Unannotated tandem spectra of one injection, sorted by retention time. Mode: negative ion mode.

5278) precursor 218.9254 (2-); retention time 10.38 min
strong (>30%): 160.8418 170.9875 174.9893 178.9920 190.9925 198.9831 198.9999
medium (5-30%): 158.8929 175.0376 201.8351

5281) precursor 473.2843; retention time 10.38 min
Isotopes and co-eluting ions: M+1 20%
strong (>30%): 473.2836
weak (<5%): 129.9788 205.1601 245.0907 259.1088 392.9823 432.9919 452.9833 457.2516

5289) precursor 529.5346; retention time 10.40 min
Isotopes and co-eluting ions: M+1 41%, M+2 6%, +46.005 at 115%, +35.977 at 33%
strong (>30%): 244.2659 266.2497 529.5346
medium (5-30%): 215.1721 215.1983 223.2067 240.2337 241.2172 270.2837 282.2453

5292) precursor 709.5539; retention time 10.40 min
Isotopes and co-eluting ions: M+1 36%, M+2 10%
strong (>30%): 241.2176 288.2933
medium (5-30%): 140.0110
weak (<5%): 60.9320 78.9582 196.0381 438.2618 702.8298 709.5523

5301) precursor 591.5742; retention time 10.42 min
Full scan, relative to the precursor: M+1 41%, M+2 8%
strong (>30%): 591.5740
weak (<5%): 60.9329 272.7463

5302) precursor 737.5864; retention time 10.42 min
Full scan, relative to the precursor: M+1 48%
strong (>30%): 241.2173 288.2932
medium (5-30%): 60.9334 168.0426 703.1145
weak (<5%): 78.0350 78.9580 131.0045 257.0484 429.9579

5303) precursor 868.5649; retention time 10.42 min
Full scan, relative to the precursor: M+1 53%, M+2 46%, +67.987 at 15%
strong (>30%): 283.2673 327.2339
medium (5-30%): 60.9323 139.1556 168.0434 224.0704 301.7054 703.3864 786.7820 854.0005

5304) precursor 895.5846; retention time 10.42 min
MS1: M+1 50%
strong (>30%): 63.8961 140.1518 661.8728 702.6523 702.7828

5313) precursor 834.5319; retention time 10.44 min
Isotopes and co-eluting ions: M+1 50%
strong (>30%): 152.9954 283.2651
medium (5-30%): 78.9582 96.9688 327.2341 419.2583 437.2689
weak (<5%): 60.9305 60.9336 747.5042

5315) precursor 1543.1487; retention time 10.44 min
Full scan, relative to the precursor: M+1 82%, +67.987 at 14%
strong (>30%): 241.2176 288.2932
medium (5-30%): 709.5545 712.0903
weak (<5%): 140.0114 287.2846

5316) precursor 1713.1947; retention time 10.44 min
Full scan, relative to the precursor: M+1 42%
strong (>30%): 283.2683 327.2341 818.5818 819.5854
medium (5-30%): 135.6440 198.4964 284.2697 328.2346 640.9680 702.6779

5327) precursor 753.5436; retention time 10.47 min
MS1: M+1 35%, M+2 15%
strong (>30%): 152.9954 241.2176 288.2932
medium (5-30%): 60.9338 78.9581 303.2339 304.2377 377.2113 395.2218 666.5101

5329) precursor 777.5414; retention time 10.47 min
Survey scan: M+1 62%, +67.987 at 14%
strong (>30%): 241.2175 288.2932
medium (5-30%): 709.5533
weak (<5%): 60.9295 78.9579 140.0111 196.0366 301.7105 701.3558

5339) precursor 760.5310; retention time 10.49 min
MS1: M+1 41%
strong (>30%): 78.9580 140.0113 283.2435 327.2337 450.3028
medium (5-30%): 60.9378 241.2177 287.2866 288.2938 707.8349

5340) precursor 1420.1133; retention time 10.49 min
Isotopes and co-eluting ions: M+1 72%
strong (>30%): 241.2179 288.2934
medium (5-30%): 709.5582
weak (<5%): 196.0384 413.1508 438.2621 701.5021 801.4576 1402.4570

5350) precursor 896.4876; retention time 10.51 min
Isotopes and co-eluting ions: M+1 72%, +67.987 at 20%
strong (>30%): 78.9581 196.0381 288.2923 308.9710 431.1573 457.1690 487.1829 534.2546
medium (5-30%): 113.0213

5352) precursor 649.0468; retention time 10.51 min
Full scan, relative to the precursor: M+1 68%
strong (>30%): 649.0461
medium (5-30%): 435.0229
weak (<5%): 60.9316 60.9345 213.0143 299.9719 367.0178 387.0258 580.0481 629.0295

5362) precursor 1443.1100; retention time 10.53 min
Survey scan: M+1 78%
strong (>30%): 215.1550 215.1814 241.2177 288.2932 289.2948
medium (5-30%): 111.8471 124.9143 292.9364 301.7058 435.3658

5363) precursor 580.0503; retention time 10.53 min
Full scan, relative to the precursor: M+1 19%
strong (>30%): 580.0501
medium (5-30%): 367.0356
weak (<5%): 60.9351 137.9449 213.2111 471.0328 488.1753 491.0459 559.0372 560.0472

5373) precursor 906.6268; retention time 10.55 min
strong (>30%): 136.0071 219.1720 281.2481 311.2954 327.2331 389.8138 501.0942 702.3065

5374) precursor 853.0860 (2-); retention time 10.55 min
strong (>30%): 853.0889
medium (5-30%): 255.2344
weak (<5%): 232.8726 279.0430 301.6539 329.2463 330.2448 702.4333 792.5757 1214.1411

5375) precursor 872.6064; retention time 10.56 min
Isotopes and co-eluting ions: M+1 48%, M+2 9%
strong (>30%): 255.2332 349.2760
medium (5-30%): 60.9343 78.9580 152.9951 283.2629 702.0955
weak (<5%): 168.0428 301.7113 812.5779

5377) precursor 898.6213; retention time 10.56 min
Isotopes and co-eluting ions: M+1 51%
strong (>30%): 281.2495 349.2756
medium (5-30%): 119.8855 217.2435 301.7041 303.3661 359.1539 677.3503 681.8631 702.6461

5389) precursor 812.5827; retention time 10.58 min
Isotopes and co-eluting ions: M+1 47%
strong (>30%): 255.2335 349.2754
weak (<5%): 60.9285 60.9314 78.9581 108.1453 121.8671 152.9955 168.0425 774.6505

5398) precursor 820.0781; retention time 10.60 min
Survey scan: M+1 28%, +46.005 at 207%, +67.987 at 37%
strong (>30%): 60.9345 269.2494 281.2495 283.2675 820.0722
medium (5-30%): 78.9583 152.9960 255.2331 328.2392 700.9966

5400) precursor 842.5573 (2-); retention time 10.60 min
strong (>30%): 215.0352 283.2675 327.2335
medium (5-30%): 60.9378 78.9579 140.0111 196.0380 269.2496 279.2354 301.6547

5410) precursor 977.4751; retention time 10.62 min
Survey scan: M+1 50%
strong (>30%): 78.9583 196.0376 283.2662 308.9716 529.2269 710.2852
medium (5-30%): 280.9778 499.2206 573.2042 705.7934

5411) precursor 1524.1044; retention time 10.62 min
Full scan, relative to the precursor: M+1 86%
strong (>30%): 283.2682 327.2337
medium (5-30%): 140.0111 196.0375 229.1964 301.7100 480.3077 711.4748 790.5377
weak (<5%): 1443.1940

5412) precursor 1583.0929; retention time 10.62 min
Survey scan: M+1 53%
strong (>30%): 283.2623 327.2341
medium (5-30%): 140.0113 196.0376 284.2662 328.2346 480.3121 710.9078 790.5451 791.5403

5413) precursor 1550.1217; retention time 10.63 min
strong (>30%): 283.2683 327.2337
medium (5-30%): 140.0115 196.0380 229.1943 283.2367 480.3091 710.9215 711.0521 790.5449

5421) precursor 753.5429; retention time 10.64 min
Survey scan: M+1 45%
strong (>30%): 152.9952 241.2176 288.2934
medium (5-30%): 60.9342 78.9581 377.2101 395.2212 424.2877 666.5059 701.7540

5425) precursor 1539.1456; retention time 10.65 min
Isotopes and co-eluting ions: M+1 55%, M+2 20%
strong (>30%): 255.2335 281.2489
medium (5-30%): 255.2053 256.2368 282.2507 710.2880 718.5481 744.5649 745.5670
weak (<5%): 719.5515

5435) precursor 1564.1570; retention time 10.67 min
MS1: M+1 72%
strong (>30%): 255.2334 281.2491
medium (5-30%): 744.5571
weak (<5%): 168.0434 224.0693 255.2047 480.3082 701.8629

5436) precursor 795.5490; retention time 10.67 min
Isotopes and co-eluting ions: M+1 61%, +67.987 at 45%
strong (>30%): 61.9873 255.2335 281.2488 282.2522 283.2649 284.2675 303.2339 304.2365
medium (5-30%): 256.2367 709.6853

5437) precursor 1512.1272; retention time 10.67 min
strong (>30%): 255.2334
medium (5-30%): 718.5400
weak (<5%): 105.3736 120.0370 134.7858 134.7979 269.2464 709.7236 768.2010

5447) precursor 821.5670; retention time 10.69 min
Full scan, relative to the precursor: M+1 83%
strong (>30%): 61.9873
weak (<5%): 60.9338 78.9585 281.2495 282.2531 283.2670 329.2512 330.2532

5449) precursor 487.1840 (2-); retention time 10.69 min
strong (>30%): 73.0397 215.5712 259.1068 487.1827
medium (5-30%): 60.7987 85.0394 173.0574
weak (<5%): 347.2692 426.9850 447.0020

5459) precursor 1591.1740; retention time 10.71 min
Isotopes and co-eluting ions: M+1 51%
strong (>30%): 281.2492
medium (5-30%): 217.6908 255.2332 282.2516 1386.6179
weak (<5%): 124.6578 140.0265 192.1266 291.4246 492.2729

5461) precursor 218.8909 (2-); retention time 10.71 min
strong (>30%): 170.9872 174.9897 178.9920 190.9923 198.9833 198.9991
medium (5-30%): 132.9899 158.8927 171.0053 175.0376

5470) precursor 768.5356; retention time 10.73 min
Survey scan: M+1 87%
strong (>30%): 255.2330
medium (5-30%): 60.9345 78.9581 97.0988 168.0430 279.2336 281.2499 329.8973 338.4157 701.4647

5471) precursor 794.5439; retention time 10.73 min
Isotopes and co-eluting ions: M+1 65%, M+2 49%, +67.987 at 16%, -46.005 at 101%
strong (>30%): 215.1534 255.2332 281.2491 283.2647 303.2338
medium (5-30%): 60.8915 78.9580 168.0423 215.1792 259.2455

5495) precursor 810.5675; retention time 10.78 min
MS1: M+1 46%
strong (>30%): 281.2493 349.2755
medium (5-30%): 78.9582 140.0111 152.9951 215.1523 215.1789 283.2652
weak (<5%): 60.8880 196.0384

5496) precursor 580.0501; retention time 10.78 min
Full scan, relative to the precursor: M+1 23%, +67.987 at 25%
strong (>30%): 580.0503
medium (5-30%): 367.0358
weak (<5%): 60.9331 347.0331 366.0468 491.0483 540.0329 554.0981 559.0328 560.0437

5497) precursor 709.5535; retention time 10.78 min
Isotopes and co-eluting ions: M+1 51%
strong (>30%): 241.2176 288.2929
medium (5-30%): 60.9308
weak (<5%): 69.9436 78.9580 136.0193 140.0109 240.1720 702.6451

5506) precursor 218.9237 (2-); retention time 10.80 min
strong (>30%): 160.8414 170.9872 174.9895 178.9931 198.9820 198.9997
medium (5-30%): 60.9346 154.9921 175.0369 190.9926

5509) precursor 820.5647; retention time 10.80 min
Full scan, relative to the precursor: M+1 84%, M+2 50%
strong (>30%): 279.2339 283.2658
medium (5-30%): 60.9294 60.9325 78.9580 269.2488 281.2495 307.2653 701.6555 770.5598

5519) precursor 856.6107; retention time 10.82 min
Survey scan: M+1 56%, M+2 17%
strong (>30%): 279.2334 309.2804
medium (5-30%): 60.9325 78.9581 152.9949 279.2005 281.2483 283.2640 307.2653 701.9667

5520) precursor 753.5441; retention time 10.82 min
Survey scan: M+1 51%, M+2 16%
strong (>30%): 152.9952 241.2175 288.2934
medium (5-30%): 60.9342 78.9581 162.8389 377.2112 395.2232 666.5102
weak (<5%): 702.6144

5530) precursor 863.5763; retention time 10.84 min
strong (>30%): 60.9340 213.0143 279.7554 348.0432

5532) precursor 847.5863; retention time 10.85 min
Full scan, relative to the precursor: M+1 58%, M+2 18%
strong (>30%): 61.9874
weak (<5%): 159.2062 223.8028 582.3396 814.8174

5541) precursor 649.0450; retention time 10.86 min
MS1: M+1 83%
strong (>30%): 649.0464
medium (5-30%): 435.0230
weak (<5%): 60.9342 213.0148 347.0107 367.0171 387.0254 579.2603 580.0503 629.0392

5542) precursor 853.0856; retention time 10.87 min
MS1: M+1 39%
strong (>30%): 215.1623 853.0950
medium (5-30%): 60.8907 61.9874 213.0160 234.1462 283.2679 301.7034 303.2311 321.2436

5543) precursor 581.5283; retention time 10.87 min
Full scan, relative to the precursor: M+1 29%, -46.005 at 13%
strong (>30%): 60.9333 60.9364 93.8659 353.3917 367.0338 368.0417

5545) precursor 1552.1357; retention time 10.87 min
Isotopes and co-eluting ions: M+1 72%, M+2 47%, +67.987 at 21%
strong (>30%): 283.2645 303.2334
medium (5-30%): 182.7226 226.0675 259.2439 601.8608 665.0698 710.8283 766.5530 1485.2286

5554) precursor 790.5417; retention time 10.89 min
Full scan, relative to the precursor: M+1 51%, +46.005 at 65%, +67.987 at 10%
strong (>30%): 283.2685 327.2343
medium (5-30%): 59.0129 60.9346 78.9582 140.0112 196.0380 229.1977 291.2628 701.9471

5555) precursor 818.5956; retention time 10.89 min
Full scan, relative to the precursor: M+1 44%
strong (>30%): 269.2493 281.2490
medium (5-30%): 60.9332 281.2840 283.2655 303.2339 701.9162
weak (<5%): 78.9581 168.0425 259.2438

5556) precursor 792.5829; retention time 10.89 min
strong (>30%): 255.2332 269.2491 283.2650 329.2491
medium (5-30%): 78.9581 140.0108 196.0374 303.2332 309.2805 480.3138

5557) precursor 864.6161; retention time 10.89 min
strong (>30%): 60.9298 60.9331 92.8788 213.0172 301.7054 503.5614 565.2919 702.2160 851.5422

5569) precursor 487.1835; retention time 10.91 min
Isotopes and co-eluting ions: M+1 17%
strong (>30%): 73.0397 259.1068 487.1837
medium (5-30%): 85.0398 173.0578
weak (<5%): 138.9323 467.0063

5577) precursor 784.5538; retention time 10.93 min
strong (>30%): 255.2326 281.2493 283.2642 321.2440 349.2762
medium (5-30%): 60.9352 78.9581 269.2496 404.4176 701.9142

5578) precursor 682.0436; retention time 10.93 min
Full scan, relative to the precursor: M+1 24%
strong (>30%): 213.0140 453.0338 682.0427
medium (5-30%): 60.9342 60.9373 83.0494 143.0107 650.0526
weak (<5%): 407.0343 651.4835

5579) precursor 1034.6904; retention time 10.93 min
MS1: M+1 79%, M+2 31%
strong (>30%): 81.9664 283.2446 301.7094 327.2348 439.3589 702.2292
medium (5-30%): 248.0395 317.1651

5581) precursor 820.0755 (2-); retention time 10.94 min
strong (>30%): 269.2495 281.2491 282.2523 283.2646 329.2496 820.0782
medium (5-30%): 270.2520 285.2600 759.5770 760.5831

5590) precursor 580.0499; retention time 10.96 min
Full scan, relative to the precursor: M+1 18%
strong (>30%): 580.0504
medium (5-30%): 367.0352
weak (<5%): 50.9870 60.9354 210.7789 428.1407 447.4684 491.0460 559.0330 560.0417

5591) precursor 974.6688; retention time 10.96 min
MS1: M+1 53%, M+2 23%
strong (>30%): 78.9580 283.2425 327.2334 439.3567 702.4525
medium (5-30%): 115.8385 168.0431 309.3507 533.9318

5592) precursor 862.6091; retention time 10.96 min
strong (>30%): 105.0955 213.0150 470.2563 624.1439

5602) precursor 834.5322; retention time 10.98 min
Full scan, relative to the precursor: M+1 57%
strong (>30%): 152.9951 283.2653
medium (5-30%): 60.9346 78.9581 327.2359 419.2571 437.2675 702.2949
weak (<5%): 96.9686 670.8960

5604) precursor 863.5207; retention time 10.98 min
strong (>30%): 60.9328 60.9359 66.0461 163.8260 213.0153 367.0187 395.8060

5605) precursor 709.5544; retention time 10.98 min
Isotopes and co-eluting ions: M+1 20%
strong (>30%): 241.2176 288.2928
medium (5-30%): 60.9306 78.9580
weak (<5%): 103.9721 119.8603 125.0966

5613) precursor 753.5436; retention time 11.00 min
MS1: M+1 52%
strong (>30%): 78.9581 152.9952 241.2174 288.2929
medium (5-30%): 60.9356 96.9692 168.0431 377.2107 395.2229 666.5095

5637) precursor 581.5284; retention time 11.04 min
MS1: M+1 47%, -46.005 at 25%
strong (>30%): 60.9349 92.0233 279.0160 297.2923 368.0395 447.4907 519.6760

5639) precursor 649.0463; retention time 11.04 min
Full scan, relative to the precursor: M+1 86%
strong (>30%): 649.0461
medium (5-30%): 435.0234
weak (<5%): 60.9353 213.0143 251.2561 347.0112 387.0267 436.0262 521.0198 629.0372

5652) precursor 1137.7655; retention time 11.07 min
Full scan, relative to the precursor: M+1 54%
strong (>30%): 87.0080 306.0836 701.7620
medium (5-30%): 116.0352 158.0460 501.2274 954.1919 1137.7673

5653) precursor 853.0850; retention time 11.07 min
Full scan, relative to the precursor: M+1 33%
strong (>30%): 60.9317 701.7546 853.0809
medium (5-30%): 213.0130 374.6593 571.2701 674.9056 701.6295 737.9050 835.5509

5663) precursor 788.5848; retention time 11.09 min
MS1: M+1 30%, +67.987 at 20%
strong (>30%): 215.0362 281.2489
medium (5-30%): 60.9378 78.9581 152.9954 214.2282 215.0565 283.2637

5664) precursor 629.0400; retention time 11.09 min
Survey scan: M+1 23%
strong (>30%): 629.0399
weak (<5%): 94.0711 213.9357 310.3833 486.4444 530.1188 609.0303

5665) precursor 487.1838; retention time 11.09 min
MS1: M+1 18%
strong (>30%): 73.0397 259.1070 487.1832
medium (5-30%): 85.0395 173.0575 406.9917 426.9896

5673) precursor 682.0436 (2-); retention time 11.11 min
strong (>30%): 453.0337 682.0435
medium (5-30%): 143.0108 213.0145 650.0543
weak (<5%): 229.0082 239.0105 255.2314 452.0374 703.4543

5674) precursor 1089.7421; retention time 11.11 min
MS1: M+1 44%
strong (>30%): 87.0079 290.0891 701.3847
medium (5-30%): 453.0263 462.2146 637.1760 892.2179 1013.1074

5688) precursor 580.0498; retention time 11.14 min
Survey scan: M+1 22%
strong (>30%): 580.0502
medium (5-30%): 367.0347
weak (<5%): 54.9729 60.9341 60.9372 301.7057 491.0432 512.9326 559.0378 560.0440

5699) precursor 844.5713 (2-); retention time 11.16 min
strong (>30%): 279.2334 283.2659 329.2492 792.5590
medium (5-30%): 281.2501 285.2587 307.2639 327.2316 784.5900 844.5722

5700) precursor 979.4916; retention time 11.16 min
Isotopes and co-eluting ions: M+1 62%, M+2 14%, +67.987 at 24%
strong (>30%): 78.9580 196.0375 499.2184 529.2300 702.0612
medium (5-30%): 207.9232 280.9795 570.5405 575.2107 683.6892

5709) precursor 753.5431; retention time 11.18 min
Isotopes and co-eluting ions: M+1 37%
strong (>30%): 152.9952 241.2176 288.2939
medium (5-30%): 60.9361 78.9580 377.2090 666.5104
weak (<5%): 96.9686 395.2196 424.2852

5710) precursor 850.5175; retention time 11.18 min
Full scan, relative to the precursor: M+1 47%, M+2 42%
strong (>30%): 283.2646 329.2480 711.2896
medium (5-30%): 60.9396 60.9429 78.9582 140.0113 285.2590 480.3110 531.2106

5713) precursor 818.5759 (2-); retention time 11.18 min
strong (>30%): 255.2334 267.2338 269.2491 281.2488 283.2664 295.2651 309.2808 329.2494 758.5706
medium (5-30%): 285.2594

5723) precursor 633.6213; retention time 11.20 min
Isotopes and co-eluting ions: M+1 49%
strong (>30%): 633.6206
weak (<5%): 60.9367 100.8998 540.8049

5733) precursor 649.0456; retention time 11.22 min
strong (>30%): 649.0463
medium (5-30%): 435.0238
weak (<5%): 62.0126 75.0670 347.0162 387.0286 465.6800 580.0541 611.3364 629.0425

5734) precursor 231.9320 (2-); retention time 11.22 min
strong (>30%): 99.9248 100.9327 115.9199 116.9277 129.9357 142.9433 143.9515 175.9415 186.9339 187.9418

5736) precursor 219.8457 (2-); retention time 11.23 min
strong (>30%): 219.8455
medium (5-30%): 160.8416
weak (<5%): 129.8665 143.8981 158.8854 159.8935 184.8763 201.8348 201.8789 202.8868

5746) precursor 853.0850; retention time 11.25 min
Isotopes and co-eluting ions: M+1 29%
strong (>30%): 60.9347 702.3010 853.0877
medium (5-30%): 60.9377 61.9873 153.8590 213.0141 283.2641 538.9616 546.5657

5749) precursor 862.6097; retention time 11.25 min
strong (>30%): 60.9321 213.0138 301.7040 630.3348 658.0340 702.1923

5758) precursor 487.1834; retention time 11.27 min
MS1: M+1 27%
strong (>30%): 73.0397 259.1068 487.1837
medium (5-30%): 60.9341 85.0398 173.0575 301.7061
weak (<5%): 60.9371 426.9831 447.0044

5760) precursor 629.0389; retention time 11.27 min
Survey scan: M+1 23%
strong (>30%): 629.0395
medium (5-30%): 215.0303
weak (<5%): 60.9370 60.9401 162.8393 214.9685 214.9955 215.0614 443.0054 609.0339

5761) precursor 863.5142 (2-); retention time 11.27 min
strong (>30%): 213.0138 301.6571 435.0194 580.0502 629.0377 650.0529 702.7133
medium (5-30%): 367.0157 560.8958 1082.5022

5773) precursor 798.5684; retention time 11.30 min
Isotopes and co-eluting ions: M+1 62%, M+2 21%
strong (>30%): 283.2646 335.2597
medium (5-30%): 60.9304 60.9335 78.9582 140.0115 164.8354 281.2486 309.2794 701.6099

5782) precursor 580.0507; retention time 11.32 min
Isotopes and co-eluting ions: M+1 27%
strong (>30%): 580.0505
medium (5-30%): 367.0358
weak (<5%): 60.9354 160.1007 174.9786 315.1892 491.0477 559.0353 560.0448

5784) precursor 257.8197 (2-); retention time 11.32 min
strong (>30%): 219.8455 221.8425
weak (<5%): 257.8194

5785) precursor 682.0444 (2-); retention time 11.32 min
strong (>30%): 453.0337 682.0431
medium (5-30%): 143.0107 213.0142 650.0532
weak (<5%): 145.0499 229.0080 239.0097 255.2310 452.0333

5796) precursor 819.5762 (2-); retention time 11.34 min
strong (>30%): 60.9365 140.0109 283.2418 301.6547 311.2961 312.3002 327.2340 328.2349
medium (5-30%): 281.2487 284.2475

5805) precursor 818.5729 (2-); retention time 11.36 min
strong (>30%): 311.2961 327.2326
medium (5-30%): 60.9361 78.9582 140.0112 196.0384 281.2484 283.2432 508.3421 701.0895

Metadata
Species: Danio rerio
Mass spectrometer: Thermo Q Exactive HF-X Orbitrap
Method: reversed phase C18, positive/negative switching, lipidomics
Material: muscle
Time: 4 weeks
Genotype: tango2 mutant
This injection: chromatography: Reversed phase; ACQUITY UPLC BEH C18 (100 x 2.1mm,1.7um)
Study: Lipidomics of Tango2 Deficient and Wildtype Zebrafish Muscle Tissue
